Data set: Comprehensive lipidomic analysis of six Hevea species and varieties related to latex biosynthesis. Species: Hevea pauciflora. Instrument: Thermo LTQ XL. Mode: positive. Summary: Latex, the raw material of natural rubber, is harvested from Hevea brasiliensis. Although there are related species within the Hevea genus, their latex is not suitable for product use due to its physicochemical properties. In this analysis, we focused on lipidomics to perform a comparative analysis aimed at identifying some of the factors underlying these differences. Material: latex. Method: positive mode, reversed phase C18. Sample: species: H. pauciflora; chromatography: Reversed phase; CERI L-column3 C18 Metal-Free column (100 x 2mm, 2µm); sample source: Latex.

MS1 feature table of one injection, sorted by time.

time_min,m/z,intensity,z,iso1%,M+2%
19.61,964.7,2.9e4,1,46,-
19.68,613.5,2.5e4,-,-,-
19.73,708.5,2.7e6,1,49,12
19.73,1342.9,4.6e5,1,84,-
19.73,685.4,4.1e5,1,47,11
19.73,680.5,3.5e5,1,49,10
19.73,1371.0,2.6e5,1,105,-
19.73,608.4,1.9e5,1,19,-
19.73,701.4,1.5e5,1,47,-
19.73,551.3,8.0e4,1,40,-
19.73,663.4,5.4e4,1,47,-
19.73,663.3,4.7e4,1,54,-
19.73,663.4,3.3e4,-,-,-
19.73,736.5,2.5e4,-,-,-
19.73,495.3,2.2e4,-,-,-
19.73,663.6,2.1e4,-,-,-
19.73,663.2,2.0e4,-,-,-
19.73,1129.9,2.0e4,-,-,-
19.73,639.5,2.0e4,-,-,-
19.73,663.2,1.9e4,-,-,-
19.73,1146.6,1.1e4,-,-,-
19.73,663.2,1.0e4,-,-,-
19.73,663.1,1.0e4,-,-,-
19.73,663.2,9.8e3,-,-,-
19.79,663.5,6.7e6,1,24,13
19.79,694.5,4.4e4,1,62,-
19.79,723.5,3.1e4,1,40,-
19.79,663.7,2.6e4,-,-,-
19.79,736.5,2.3e4,-,-,-
19.79,663.7,1.7e4,-,-,-
19.79,708.6,1.7e4,-,-,-
19.79,663.7,1.5e4,-,-,-
19.79,663.7,1.4e4,-,-,-
19.86,605.5,1.8e4,1,52,-
19.86,720.6,1.1e4,-,-,-
19.92,663.5,1.7e6,-,-,-
19.99,621.5,1.0e4,-,-,-
20.13,647.5,2.6e4,1,53,-
20.13,669.5,2.5e4,1,44,-
20.20,979.7,8.4e3,1,81,-
